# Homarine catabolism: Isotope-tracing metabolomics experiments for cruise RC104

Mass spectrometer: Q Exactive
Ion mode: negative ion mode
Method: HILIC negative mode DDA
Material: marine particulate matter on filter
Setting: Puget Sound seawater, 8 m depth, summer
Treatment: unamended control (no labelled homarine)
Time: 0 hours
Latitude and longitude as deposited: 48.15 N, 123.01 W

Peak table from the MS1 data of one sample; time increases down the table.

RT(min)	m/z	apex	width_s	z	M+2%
9.31	117.0908	1.5e4	41	-	-
9.31	135.0300	1.5e4	15	-	-
9.31	138.0218	1.2e4	11	-	-
9.34	101.0230	1.7e4	11	-	-
9.34	146.0964	1.5e4	23	-	-
9.34	78.9305	1.3e4	30	-	-
9.35	90.0084	3.6e4	31	-	-
9.35	153.0658	3.0e4	23	-	-
9.35	96.9343	2.0e4	17	-	-
9.35	155.9992	1.9e4	34	-	-
9.35	360.8710	1.8e4	10	-	-
9.35	108.0384	1.6e4	10	-	-
9.37	306.6777	9.0e4	54	-	-
9.37	172.9759	3.6e4	32	-	-
9.37	212.1324	3.2e4	47	-	-
9.37	298.8056	1.7e4	32	-	-
9.37	254.8880	1.6e4	25	-	-
9.37	160.8482	1.6e4	24	-	-
9.37	118.9101	1.6e4	22	-	-
9.38	212.8741	5.9e4	30	-	-
9.38	211.2791	5.5e4	19	-	-
9.38	158.8501	1.6e4	10	-	-
9.38	127.0500	1.5e4	36	-	-
9.40	198.0779	3.8e4	21	-	-
9.40	212.0180	3.3e4	12	-	-
9.40	194.8991	3.2e4	52	-	-
9.40	173.0459	2.5e4	24	-	-
9.40	122.9663	2.3e4	19	-	-
9.40	168.0491	2.1e4	12	-	-
9.40	211.9116	1.6e4	12	-	-
9.40	203.9021	1.2e4	8	-	-
9.43	131.0351	6.8e4	6	-	-
9.43	61.0163	5.4e4	12	-	-
9.43	80.9201	4.3e4	21	-	-
9.43	212.0253	1.8e4	40	-	-
9.43	256.9462	1.7e4	19	-	-
9.43	187.0616	1.7e4	34	-	-
9.43	166.9564	1.2e4	12	-	-
9.45	151.0602	2.0e4	21	-	-
9.45	199.1695	1.6e4	11	-	-
9.45	78.9047	1.5e4	39	-	-
9.45	119.0601	1.4e4	27	-	-
9.47	148.9607	4.7e4	33	-	-
9.47	196.8969	4.6e4	41	-	-
9.47	243.7650	3.1e4	41	-	-
9.47	134.9594	3.0e4	22	-	-
9.47	212.1229	1.7e4	21	-	-
9.47	61.0204	1.6e4	25	-	-
9.49	300.6844	4.4e4	15	-	-
9.49	121.0282	3.6e4	37	-	-
9.49	192.9716	1.8e4	29	-	-
9.49	171.1381	1.8e4	10	-	-
9.49	191.9747	1.5e4	14	-	-
9.51	133.9839	5.2e4	29	-	-
9.51	90.9322	3.0e4	80	-	-
9.51	89.0131	2.1e4	10	-	-
9.51	133.0588	2.0e4	39	-	-
9.51	101.0343	2.0e4	49	-	-
9.51	92.0321	1.9e4	11	-	-
9.51	95.0601	1.7e4	19	-	-
9.51	185.0823	1.5e4	10	-	-
9.51	191.0566	1.2e4	10	-	-
9.54	236.8898	2.8e4	32	-	-
9.54	198.9553	2.4e4	28	-	-
9.56	134.9807	4.8e4	38	-	-
9.56	165.8934	4.2e4	46	-	-
9.56	212.0170	3.6e4	33	-	-
9.56	61.0171	2.9e4	9	-	-
9.56	150.0298	2.1e4	22	-	-
9.56	282.0841	2.0e4	15	-	-
9.56	120.0190	2.0e4	21	-	-
9.56	135.0552	2.0e4	55	-	-
9.56	135.0664	1.8e4	15	-	-
9.56	139.0501	1.8e4	17	-	-
9.56	206.1622	1.6e4	33	-	-
9.56	164.0818	1.6e4	11	-	-
9.58	121.0507	8.3e4	49	-	-
9.58	122.0347	7.6e4	20	-	-
9.58	331.6546	7.2e4	5	-	-
9.58	275.7597	7.2e4	5	-	-
9.58	68.0128	6.9e4	27	-	-
9.58	287.7050	6.8e4	8	-	-
9.58	150.0662	6.4e4	21	-	-
9.58	110.0346	5.9e4	10	-	-
9.58	285.7073	5.8e4	6	-	-
9.58	124.0504	5.3e4	61	-	-
9.58	103.9189	5.0e4	8	-	-
9.58	254.7336	5.0e4	4	-	-
9.58	95.0237	4.9e4	12	-	-
9.58	163.8954	4.6e4	47	-	-
9.58	65.9972	4.6e4	29	-	-
9.58	159.0665	4.4e4	15	-	-
9.58	108.0190	3.5e4	12	-	-
9.58	66.0084	3.4e4	11	-	-
9.58	78.9132	3.3e4	8	-	-
9.58	345.7185	3.2e4	8	-	-
9.58	149.0458	2.9e4	30	-	-
9.58	134.0712	2.8e4	48	-	-
9.58	138.0297	2.1e4	26	-	-
9.58	94.0033	2.1e4	18	-	-
9.58	61.0033	1.9e4	15	-	-
9.58	164.0455	1.8e4	14	-	-
9.58	158.9553	1.8e4	18	-	-
9.58	135.0300	1.6e4	13	-	-
9.58	146.0541	1.5e4	10	-	-
9.59	114.0547	8.8e4	18	-	-
9.59	96.9104	4.8e4	10	-	-
9.59	157.0509	4.4e4	8	-	-
9.59	94.9124	3.2e4	8	-	-
9.59	76.9867	3.1e4	15	-	-
9.59	111.0187	2.7e4	14	-	-
9.59	113.0343	2.4e4	69	-	-
9.59	347.7161	2.2e4	5	-	-
9.59	123.0187	1.6e4	14	-	-
9.59	116.0340	1.6e4	9	-	-
9.59	156.0556	1.6e4	18	-	-
9.62	103.9976	4.9e4	44	-	-
9.62	301.7689	2.3e4	8	-	-
9.62	183.0666	1.5e4	15	-	-
9.64	241.7574	8.3e4	12	-	-
9.64	243.7547	5.8e4	12	-	-
9.64	245.7519	2.3e4	6	-	-
9.66	141.0002	6.4e4	42	-	-
9.66	260.7301	4.0e4	12	-	-
9.66	190.9740	3.6e4	35	-	-
9.66	132.9513	1.6e4	10	-	-
9.66	84.0271	1.5e4	10	-	-
9.66	123.6693	1.4e4	48	-	-
9.66	139.9744	1.3e4	14	-	-
9.66	134.0460	1.2e4	5	-	-
9.68	259.7311	9.2e4	13	-	-
9.68	239.7598	5.5e4	12	-	-
9.68	261.7287	3.4e4	13	-	-
9.68	258.7326	2.8e4	18	-	-
9.68	190.0726	2.2e4	8	-	-
9.68	152.9465	2.2e4	20	-	-
9.68	129.0909	2.0e4	65	-	-
9.68	187.8601	1.5e4	16	-	-
9.68	190.9420	1.4e4	13	-	-
9.68	67.0288	1.2e4	9	-	-
9.70	255.7352	3.7e4	12	-	-
9.70	296.6885	3.1e4	8	-	-
9.70	182.8096	2.5e4	21	-	-
9.70	262.7279	2.1e4	15	-	-
9.70	184.0065	1.4e4	27	-	-
9.70	256.7346	1.2e4	9	-	-
9.73	211.2791	4.2e4	35	-	-
9.73	136.8617	4.2e4	9	-	-
9.73	166.9270	1.5e4	9	-	-
9.75	134.0348	7.6e4	9	-	-
9.75	138.8744	7.3e4	9	-	-
9.75	123.9008	3.4e4	19	-	-
9.75	202.0726	2.6e4	25	-	-
9.75	210.7831	2.1e4	19	-	-
9.75	179.8410	1.6e4	23	-	-
9.75	94.9917	1.3e4	24	-	-
9.75	94.0284	1.2e4	8	-	-
9.77	131.0351	6.9e4	14	-	-
9.77	157.0509	5.8e4	7	-	-
9.77	61.0167	5.5e4	14	-	-
9.77	180.8117	5.3e4	20	-	-
9.77	215.7804	4.3e4	16	-	-
9.77	162.0662	4.1e4	21	-	-
9.77	150.9493	4.0e4	18	-	-
9.77	228.8769	3.5e4	15	-	-
9.79	201.8013	6.0e4	33	-	-
9.79	226.8790	3.4e4	15	-	-
9.79	198.8076	1.5e4	26	-	-
9.79	166.0612	1.3e4	5	-	-
9.81	213.7833	6.7e4	18	-	-
9.81	211.7857	4.5e4	14	-	-
9.81	214.7824	2.9e4	19	-	-
9.81	216.7799	2.8e4	14	-	-
9.81	104.0241	1.7e4	19	-	-
9.83	138.8744	8.1e4	6	-	-
9.83	186.9238	4.6e4	22	-	-
9.83	156.8723	2.9e4	20	-	-
9.83	217.7782	2.3e4	11	-	-
9.83	199.1695	1.6e4	12	-	-
9.85	199.8597	6.3e4	17	-	-
9.85	203.8549	3.5e4	16	-	-
9.85	154.8744	2.5e4	20	-	-
9.85	207.8982	1.9e4	22	-	-
9.85	177.8438	1.4e4	14	-	-
9.85	212.7850	1.3e4	9	-	-
9.88	201.8577	7.8e4	17	-	-
9.88	153.8675	4.3e4	39	-	-
9.88	193.8147	3.7e4	23	-	-
9.88	252.7391	2.1e4	15	-	-
9.89	163.0615	9.2e4	6	-	-
9.89	133.0507	7.9e4	6	-	-
9.89	118.0398	7.9e4	8	-	-
9.89	107.0238	6.7e4	6	-	-
9.89	159.0666	6.2e4	8	-	-
9.89	147.0665	5.8e4	6	-	-
9.89	175.0616	4.5e4	6	-	-
9.89	173.0823	4.0e4	16	-	-
9.89	114.8942	3.2e4	24	-	-
9.89	253.0924	3.1e4	11	-	-
9.89	161.0458	2.2e4	55	-	-
9.89	164.0455	2.2e4	52	-	-
9.89	165.0771	2.0e4	29	-	-
9.89	156.0556	1.8e4	12	-	-
9.89	162.0774	1.6e4	11	-	-
9.89	170.8807	1.5e4	27	-	-
9.89	100.0026	1.5e4	19	-	-
9.89	160.9533	1.4e4	20	-	-
9.91	107.0431	8.2e4	6	-	-
9.91	136.8905	7.0e4	93	-	-
9.91	108.0190	3.4e4	6	-	-
9.91	116.8921	2.5e4	17	-	-
9.91	141.0658	1.9e4	34	-	-
9.91	184.0065	1.3e4	12	-	-
9.93	220.7859	4.4e4	15	-	-
9.93	203.9019	2.6e4	15	-	-
9.93	76.9576	2.1e4	21	-	-
9.93	206.7912	2.0e4	16	-	-
9.93	108.0384	1.7e4	12	-	-
9.96	171.8309	5.7e4	28	-	-
9.96	144.8685	3.3e4	9	-	-
9.96	208.7887	2.3e4	22	-	-
9.96	222.7836	1.5e4	11	-	-
9.98	61.0167	6.6e4	7	-	-
9.98	218.7883	6.4e4	15	-	-
9.98	178.8329	4.6e4	19	-	-
9.99	61.0360	3.6e4	15	-	-
9.99	90.0084	3.3e4	19	-	-
9.99	216.7904	2.7e4	18	-	-
10.01	180.0657	2.2e4	28	-	-
10.01	61.0050	1.4e4	8	-	-
10.01	168.8836	1.2e4	12	-	-
10.03	161.9017	3.6e4	72	-	-
10.03	116.8922	2.7e4	7	-	-
10.03	116.0024	1.8e4	8	-	-
10.03	133.0396	1.7e4	7	-	-
10.03	178.8579	1.4e4	21	-	-
10.03	190.0726	1.2e4	6	-	-
10.06	138.8744	8.1e4	8	-	-
10.06	96.9207	4.9e4	15	-	-
10.06	132.0654	2.2e4	17	-	-
10.06	140.0454	1.4e4	13	-	-
10.06	117.0908	1.2e4	12	-	-
10.07	82.0285	8.3e4	9	-	-
10.07	122.0347	8.2e4	8	-	-
10.07	131.0351	7.7e4	9	-	-
10.07	168.8352	5.6e4	32	-	-
10.07	111.0550	4.8e4	14	-	-
10.07	159.0666	4.8e4	9	-	-
10.07	186.0776	4.4e4	7	-	-
10.07	125.0344	4.0e4	39	-	-
10.07	111.0187	3.5e4	7	-	-
10.07	138.0661	3.3e4	8	-	-
10.07	212.9473	2.4e4	15	-	-
10.07	138.0297	2.1e4	6	-	-
10.07	139.0501	2.0e4	7	-	-
10.07	61.0019	2.0e4	39	-	-
10.07	172.8311	1.8e4	23	-	-
10.09	214.0810	9.6e4	23	-	-
10.09	98.0234	5.7e4	26	-	-
10.09	65.9972	4.1e4	16	-	-
10.09	114.0184	3.5e4	30	-	-
10.09	116.0241	3.3e4	8	-	-
10.09	137.0345	3.0e4	25	-	-
10.09	146.0348	3.0e4	12	-	-
10.09	172.0274	2.3e4	10	-	-
10.09	123.0187	2.2e4	44	-	-
10.09	94.0285	1.7e4	12	-	-
10.09	190.8158	1.3e4	7	-	-
10.11	61.1149	7.9e4	7	-	-
10.11	171.8297	3.0e4	14	-	-
10.11	135.8936	2.9e4	30	-	-
10.13	330.9186	3.7e4	20	-	-
10.13	314.9050	2.6e4	23	-	-
10.13	173.8281	2.5e4	43	-	-
10.13	214.9447	1.3e4	13	-	-
10.16	311.9117	1.5e4	18	-	-
10.16	94.9917	1.2e4	17	-	-
10.18	118.0398	6.7e4	8	-	-
10.18	157.0509	6.3e4	15	-	-
10.18	138.8745	6.0e4	13	-	-
10.18	166.8321	5.8e4	7	-	-
10.18	312.9081	5.5e4	27	-	-
10.18	258.9207	2.7e4	25	-	-
10.18	180.8586	2.5e4	33	-	-
10.18	185.9486	2.1e4	35	-	-
10.18	118.8893	1.7e4	25	-	-
10.18	292.9580	1.6e4	12	-	-
10.20	130.0398	9.2e4	8	-	-
10.20	133.0507	7.7e4	8	-	-
10.20	208.9340	7.6e4	28	-	-
10.20	171.0667	5.6e4	15	-	-
10.20	154.9928	5.4e4	12	-	-
10.20	159.0665	5.1e4	10	-	-
10.20	210.9310	3.6e4	24	-	-
10.20	189.0773	3.6e4	8	-	-
10.20	162.0662	3.4e4	12	-	-
10.20	140.8713	3.2e4	39	-	-
10.20	61.9980	3.1e4	35	-	-
10.20	146.0712	2.9e4	10	-	-
10.20	90.0084	2.8e4	11	-	-
10.20	89.0131	2.7e4	18	-	-
10.20	332.9156	2.5e4	12	-	-
10.20	187.0614	2.3e4	12	-	-
10.20	96.9531	2.1e4	23	-	-
10.20	160.0506	1.9e4	12	-	-
10.20	329.9221	1.8e4	16	-	-
10.20	272.8955	1.8e4	11	-	-
10.20	308.8598	1.5e4	10	-	-
10.20	165.0772	1.4e4	23	-	-
10.20	185.0824	1.4e4	12	-	-
10.20	183.0667	1.2e4	8	-	-
10.21	252.9412	3.3e4	57	-	-
10.21	286.9116	2.2e4	14	-	-
10.21	232.9241	1.9e4	19	-	-
10.21	248.9729	1.2e4	6	-	-
10.21	123.6703	1.2e4	34	-	-
10.23	61.0361	4.3e4	17	-	-
10.23	158.8456	4.1e4	4	-	-
10.23	172.0619	3.0e4	24	-	-
10.23	136.8796	2.9e4	15	-	-
10.23	184.0620	2.1e4	8	-	-
10.23	270.8984	1.9e4	8	-	-
10.23	161.0457	1.9e4	23	-	-
10.23	156.9898	1.8e4	19	-	-
10.23	154.0863	1.5e4	10	-	-
10.23	254.9382	1.4e4	12	-	-
10.25	244.0822	7.1e4	29	-	-
10.25	116.0026	6.6e4	17	-	-
10.25	216.9335	2.8e4	12	-	-
10.25	130.9950	2.7e4	17	-	-
10.25	211.2789	2.6e4	8	-	-
10.25	174.8280	1.7e4	25	-	-
10.25	61.0049	1.6e4	6	-	-
10.27	149.0457	3.1e4	21	-	-
10.27	174.8600	1.2e4	28	-	-
10.31	212.0172	2.0e4	24	-	-
10.31	187.0967	2.0e4	44	-	-
10.31	71.0125	1.9e4	22	-	-
10.33	96.9208	7.0e4	24	-	-
10.33	61.0169	5.6e4	19	-	-
10.33	196.0641	2.1e4	49	-	-
10.33	150.8855	1.8e4	22	-	-
10.33	152.8826	1.6e4	19	-	-
10.33	172.9569	1.5e4	22	-	-
10.33	101.0230	1.5e4	34	-	-
10.36	198.9536	5.7e4	40	-	-
10.36	89.0231	3.9e4	40	-	-
10.36	137.9438	2.8e4	24	-	-
10.36	160.8425	2.5e4	7	-	-
10.36	211.2787	2.0e4	12	-	-
10.36	328.1682	1.9e4	39	-	-
10.36	108.9185	1.8e4	21	-	-
10.36	100.0023	1.4e4	13	-	-
10.36	156.9070	1.2e4	10	-	-
10.38	163.0269	1.7e4	18	-	-
10.40	117.9997	4.5e4	22	-	-
10.40	118.9505	1.3e4	12	-	-
10.40	174.8278	1.3e4	9	-	-
10.40	61.0258	1.3e4	6	-	-
10.42	159.0667	4.4e4	12	-	-
10.42	133.0588	1.6e4	39	-	-
10.42	216.0884	1.6e4	14	-	-
10.42	108.0554	1.4e4	19	-	-
10.42	137.8906	1.2e4	13	-	-
10.44	108.9006	4.1e4	58	-	-
10.44	193.9782	1.9e4	14	-	-
10.44	97.9727	1.4e4	10	-	-
10.46	87.9713	6.0e4	23	-	-
10.46	116.0026	5.8e4	22	-	-
10.46	89.9683	5.1e4	20	-	-
10.46	144.9688	2.1e4	18	-	-
10.46	96.9527	2.0e4	6	-	-
10.46	123.9481	1.4e4	26	-	-
10.48	131.0351	7.2e4	20	-	-
10.48	93.0081	4.4e4	35	-	-
10.48	140.9747	4.2e4	24	-	-
10.48	130.0497	2.8e4	57	-	-
10.48	159.0764	2.3e4	20	-	-
10.48	120.0191	2.2e4	12	-	-
10.51	250.0484	4.9e4	23	-	-
10.51	61.0169	4.5e4	19	-	-
10.51	142.9718	4.0e4	24	-	-
10.51	125.9451	2.1e4	23	-	-
10.51	105.0180	1.8e4	70	-	-
10.51	197.9572	1.6e4	32	-	-
10.51	174.8279	1.3e4	8	-	-
10.53	61.1154	1.9e4	17	-	-
10.53	195.9754	1.8e4	18	-	-
10.55	246.0568	6.1e4	57	-	-
10.55	183.9507	1.8e4	52	-	-
10.55	177.8590	1.2e4	13	-	-
10.55	152.8826	1.2e4	18	-	-
10.57	148.8627	7.4e4	55	-	-
10.57	170.8807	1.5e4	17	-	-
10.57	171.0191	1.4e4	18	-	-
10.59	253.0925	7.6e4	15	-	-
10.59	117.9997	4.7e4	34	-	-
10.59	61.0255	1.9e4	9	-	-
10.59	172.8311	1.5e4	25	-	-
10.59	286.8797	1.5e4	27	-	-
